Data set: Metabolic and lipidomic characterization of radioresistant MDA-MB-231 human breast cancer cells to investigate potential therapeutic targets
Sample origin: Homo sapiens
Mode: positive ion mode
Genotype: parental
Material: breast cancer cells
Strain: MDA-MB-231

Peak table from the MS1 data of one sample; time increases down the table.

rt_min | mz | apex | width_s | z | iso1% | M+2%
1.38 | 720.0 | 2.8e4 | 1 | - | - | -
1.38 | 943.8 | 2.1e4 | 8 | - | - | -
1.38 | 812.9 | 1.9e4 | 5 | - | - | -
1.38 | 835.9 | 1.8e4 | 7 | - | - | -
1.38 | 564.2 | 2.8e4 | 7 | - | - | -
1.38 | 706.5 | 2.3e4 | 4 | - | - | -
1.38 | 775.2 | 2.2e4 | 8 | 1 | 76 | -
1.38 | 1129.9 | 1.9e4 | 2 | - | - | -
1.38 | 671.0 | 1.8e4 | 5 | - | - | -
1.38 | 763.7 | 1.8e4 | 4 | - | - | -
1.38 | 895.7 | 3.0e4 | 3 | 1 | 68 | -
1.38 | 592.6 | 2.5e4 | 9 | - | - | -
1.38 | 812.1 | 2.3e4 | 3 | 1 | 73 | -
1.38 | 822.7 | 2.3e4 | 4 | - | - | -
1.38 | 598.7 | 2.2e4 | 10 | 1 | 60 | -
1.38 | 1041.7 | 2.1e4 | 15 | - | - | -
1.38 | 813.3 | 2.2e4 | 3 | - | - | -
1.38 | 1038.2 | 1.9e4 | 6 | - | - | -
1.38 | 776.3 | 1.8e4 | 1 | - | - | -
1.38 | 639.7 | 1.8e4 | 3 | - | - | -
1.38 | 641.2 | 1.8e4 | 6 | - | - | -
1.38 | 796.5 | 2.6e4 | 1 | - | - | -
1.38 | 824.9 | 2.4e4 | 4 | - | - | -
1.38 | 833.0 | 2.2e4 | 2 | - | - | -
1.39 | 704.3 | 2.6e4 | 3 | 1 | 54 | -
1.39 | 608.2 | 2.2e4 | 2 | - | - | -
1.39 | 812.1 | 2.1e4 | 12 | - | - | -
1.39 | 770.5 | 2.0e4 | 9 | - | - | -
1.39 | 578.2 | 3.0e4 | 1 | - | - | -
1.39 | 811.6 | 2.5e4 | 10 | - | - | -
1.39 | 707.6 | 2.3e4 | 1 | - | - | -
1.39 | 824.2 | 2.1e4 | 6 | - | - | -
1.39 | 819.8 | 3.5e4 | 2 | - | - | -
1.39 | 1042.0 | 2.7e4 | 5 | - | - | -
1.39 | 609.2 | 2.6e4 | 3 | - | - | -
1.39 | 718.5 | 2.4e4 | 1 | - | - | -
1.39 | 1034.3 | 2.2e4 | 6 | - | - | -
1.39 | 744.5 | 2.1e4 | 6 | - | - | -
1.39 | 586.2 | 1.9e4 | 7 | - | - | -
1.39 | 908.3 | 1.8e4 | 2 | - | - | -
1.39 | 1036.8 | 2.9e4 | 7 | 1 | 62 | -
1.39 | 721.3 | 2.5e4 | 5 | - | - | -
1.39 | 577.4 | 2.4e4 | 5 | - | - | -
1.39 | 747.6 | 2.0e4 | 9 | - | - | -
1.39 | 1034.1 | 1.7e4 | 3 | - | - | -
1.39 | 1039.5 | 2.4e4 | 10 | - | - | -
1.39 | 531.8 | 1.9e4 | 1 | - | - | -
1.40 | 610.1 | 2.8e4 | 11 | - | - | -
1.40 | 808.6 | 2.7e4 | 6 | - | - | -
1.40 | 703.5 | 2.7e4 | 7 | - | - | -
1.40 | 585.1 | 2.2e4 | 8 | - | - | -
1.40 | 810.6 | 2.2e4 | 6 | - | - | -
1.40 | 836.6 | 1.7e4 | 2 | - | - | -
1.40 | 532.2 | 2.8e4 | 5 | - | - | -
1.40 | 595.3 | 2.7e4 | 4 | 1 | 54 | -
1.40 | 1008.9 | 2.6e4 | 3 | - | - | -
1.40 | 617.0 | 2.1e4 | 9 | - | - | -
1.40 | 986.6 | 2.0e4 | 4 | - | - | -
1.40 | 1130.6 | 1.8e4 | 1 | - | - | -
1.40 | 735.5 | 1.8e4 | 5 | - | - | -
1.40 | 815.6 | 2.4e4 | 15 | - | - | -
1.40 | 821.6 | 2.4e4 | 9 | - | - | -
1.40 | 684.1 | 2.2e4 | 7 | - | - | -
1.40 | 522.5 | 1.8e4 | 4 | - | - | -
1.40 | 799.9 | 2.2e4 | 4 | - | - | -
1.40 | 1058.8 | 2.0e4 | 2 | - | - | -
1.40 | 1014.4 | 2.8e4 | 6 | 1 | 49 | -
1.40 | 782.4 | 2.8e4 | 2 | - | - | -
1.40 | 704.5 | 2.7e4 | 2 | - | - | -
1.40 | 1039.4 | 1.8e4 | 10 | - | - | -
1.40 | 719.5 | 1.7e4 | 7 | - | - | -
1.40 | 625.3 | 1.7e4 | 4 | - | - | -
1.41 | 734.6 | 3.8e4 | 5 | - | - | -
1.41 | 610.6 | 3.0e4 | 5 | - | - | -
1.41 | 1059.1 | 2.2e4 | 1 | - | - | -
1.41 | 777.2 | 1.8e4 | 7 | - | - | -
1.41 | 831.0 | 1.8e4 | 3 | - | - | -
1.41 | 591.8 | 1.7e4 | 1 | - | - | -
1.41 | 733.5 | 3.6e4 | 5 | - | - | -
1.41 | 1014.4 | 3.2e4 | 7 | - | - | -
1.41 | 896.2 | 2.5e4 | 7 | 1 | 60 | -
1.41 | 1034.2 | 2.2e4 | 10 | - | - | -
1.41 | 685.1 | 1.8e4 | 13 | - | - | -
1.41 | 594.1 | 1.7e4 | 1 | - | - | -
1.41 | 985.4 | 2.6e4 | 8 | - | - | -
1.41 | 798.7 | 2.3e4 | 7 | - | - | -
1.41 | 612.1 | 2.0e4 | 5 | - | - | -
1.41 | 835.0 | 1.9e4 | 2 | - | - | -
1.41 | 733.9 | 2.7e4 | 1 | - | - | -
1.41 | 814.8 | 2.4e4 | 11 | - | - | -
1.41 | 822.5 | 2.2e4 | 4 | - | - | -
1.41 | 806.3 | 2.2e4 | 16 | - | - | -
1.41 | 792.4 | 2.2e4 | 3 | - | - | -
1.41 | 719.9 | 2.1e4 | 1 | - | - | -
1.41 | 810.7 | 2.1e4 | 3 | - | - | -
1.41 | 744.5 | 1.9e4 | 5 | - | - | -
1.41 | 836.4 | 1.8e4 | 7 | - | - | -
1.41 | 894.9 | 1.8e4 | 2 | - | - | -
1.41 | 706.5 | 3.2e4 | 4 | - | - | -
1.41 | 822.9 | 2.7e4 | 9 | - | - | -
1.41 | 720.9 | 2.4e4 | 1 | - | - | -
1.41 | 814.8 | 2.3e4 | 11 | - | - | -
1.41 | 626.7 | 1.8e4 | 1 | - | - | -
1.42 | 775.0 | 2.4e4 | 18 | - | - | -
1.42 | 624.9 | 1.9e4 | 10 | - | - | -
1.42 | 1064.9 | 1.9e4 | 1 | - | - | -
1.42 | 598.3 | 1.8e4 | 5 | - | - | -
1.42 | 612.8 | 1.7e4 | 4 | - | - | -
1.42 | 818.3 | 3.8e4 | 3 | - | - | -
1.42 | 746.2 | 2.7e4 | 3 | - | - | -
1.42 | 825.1 | 2.6e4 | 9 | - | - | -
1.42 | 832.4 | 2.2e4 | 17 | - | - | -
1.42 | 835.4 | 1.9e4 | 2 | - | - | -
1.42 | 820.6 | 2.8e4 | 7 | 1 | 47 | -
1.42 | 585.1 | 2.4e4 | 7 | - | - | -
1.42 | 537.3 | 1.8e4 | 6 | - | - | -
1.42 | 535.1 | 1.8e4 | 8 | - | - | -
1.42 | 762.5 | 3.7e4 | 7 | 1 | 39 | -
1.42 | 718.4 | 3.3e4 | 4 | 1 | 50 | -
1.42 | 790.3 | 2.9e4 | 9 | - | - | -
1.42 | 577.9 | 2.5e4 | 7 | - | - | -
1.42 | 808.5 | 2.6e4 | 6 | - | - | -
1.42 | 833.9 | 2.0e4 | 11 | - | - | -
1.42 | 1019.7 | 1.8e4 | 1 | - | - | -
1.42 | 1041.5 | 1.8e4 | 11 | - | - | -
1.43 | 746.5 | 3.6e4 | 5 | - | - | -
1.43 | 1009.3 | 3.6e4 | 1 | - | - | -
1.43 | 896.7 | 3.0e4 | 3 | 1 | 37 | -
1.43 | 1036.1 | 2.8e4 | 4 | - | - | -
1.43 | 800.0 | 2.7e4 | 5 | - | - | -
1.43 | 816.7 | 2.5e4 | 6 | - | - | -
1.43 | 1034.8 | 2.2e4 | 5 | - | - | -
1.43 | 531.7 | 2.1e4 | 4 | - | - | -
1.43 | 812.4 | 2.1e4 | 7 | - | - | -
1.43 | 782.6 | 3.6e4 | 6 | - | - | -
1.43 | 832.1 | 2.3e4 | 3 | - | - | -
1.43 | 826.0 | 2.1e4 | 2 | - | - | -
1.43 | 792.5 | 2.0e4 | 4 | - | - | -
1.43 | 799.0 | 2.0e4 | 20 | - | - | -
1.43 | 1169.3 | 1.9e4 | 7 | - | - | -
1.43 | 841.6 | 1.7e4 | 2 | - | - | -
1.43 | 579.2 | 2.9e4 | 4 | - | - | -
1.43 | 685.1 | 1.9e4 | 9 | - | - | -
1.43 | 1070.2 | 1.7e4 | 2 | - | - | -
1.43 | 730.5 | 1.7e4 | 6 | - | - | -
1.43 | 895.8 | 2.6e4 | 18 | 1 | 87 | -
1.43 | 1015.3 | 2.0e4 | 4 | - | - | -
1.43 | 747.0 | 1.9e4 | 3 | - | - | -
1.43 | 810.5 | 2.5e4 | 2 | - | - | -
1.43 | 797.7 | 2.1e4 | 6 | - | - | -
1.43 | 834.2 | 2.0e4 | 4 | - | - | -
1.43 | 957.9 | 1.9e4 | 1 | - | - | -
1.43 | 794.7 | 1.8e4 | 1 | - | - | -
1.44 | 790.2 | 3.5e4 | 6 | - | - | -
1.44 | 806.5 | 2.1e4 | 5 | 1 | 68 | -
1.44 | 810.1 | 2.1e4 | 2 | - | - | -
1.44 | 639.3 | 2.0e4 | 1 | - | - | -
1.44 | 750.4 | 1.8e4 | 4 | - | - | -
1.44 | 595.6 | 1.8e4 | 1 | - | - | -
1.44 | 1040.5 | 1.7e4 | 6 | - | - | -
1.44 | 804.6 | 3.2e4 | 1 | - | - | -
1.44 | 814.4 | 2.5e4 | 4 | - | - | -
1.44 | 1156.8 | 2.3e4 | 4 | - | - | -
1.44 | 612.3 | 2.2e4 | 2 | - | - | -
1.44 | 1045.0 | 2.1e4 | 1 | - | - | -
1.44 | 684.2 | 2.1e4 | 5 | - | - | -
1.44 | 1087.7 | 2.0e4 | 7 | - | - | -
1.44 | 792.4 | 1.9e4 | 7 | - | - | -
1.44 | 836.8 | 1.9e4 | 3 | - | - | -
1.44 | 797.6 | 2.6e4 | 6 | - | - | -
1.44 | 615.1 | 2.2e4 | 9 | - | - | -
1.44 | 608.3 | 2.1e4 | 4 | - | - | -
1.44 | 772.4 | 1.9e4 | 4 | - | - | -
1.44 | 983.3 | 1.8e4 | 3 | - | - | -
1.44 | 590.8 | 1.7e4 | 4 | - | - | -
1.44 | 816.8 | 2.3e4 | 1 | - | - | -
1.44 | 584.7 | 2.2e4 | 1 | - | - | -
1.44 | 596.6 | 1.7e4 | 3 | - | - | -
1.45 | 784.1 | 2.6e4 | 3 | - | - | -
1.45 | 564.3 | 2.5e4 | 4 | - | - | -
1.45 | 706.5 | 2.3e4 | 4 | - | - | -
1.45 | 776.1 | 1.7e4 | 2 | - | - | -
1.45 | 798.6 | 2.6e4 | 1 | - | - | -
1.45 | 776.3 | 2.2e4 | 10 | - | - | -
1.45 | 749.6 | 2.0e4 | 4 | - | - | -
1.45 | 752.4 | 2.0e4 | 3 | - | - | -
1.45 | 944.4 | 1.9e4 | 1 | 1 | 53 | -
1.45 | 768.9 | 1.8e4 | 2 | - | - | -
1.45 | 611.3 | 2.8e4 | 2 | - | - | -
1.45 | 813.5 | 2.4e4 | 4 | - | - | -
1.45 | 600.8 | 2.0e4 | 8 | - | - | -
1.45 | 614.9 | 1.9e4 | 12 | - | - | -
1.45 | 1074.3 | 1.8e4 | 1 | - | - | -
1.45 | 561.2 | 1.8e4 | 4 | - | - | -
1.45 | 777.4 | 1.8e4 | 1 | - | - | -
1.45 | 1015.5 | 1.8e4 | 4 | - | - | -
1.45 | 762.7 | 3.0e4 | 1 | - | - | -
1.45 | 564.1 | 2.9e4 | 7 | - | - | -
1.45 | 579.4 | 2.5e4 | 6 | - | - | -
1.45 | 1056.0 | 2.0e4 | 4 | - | - | -
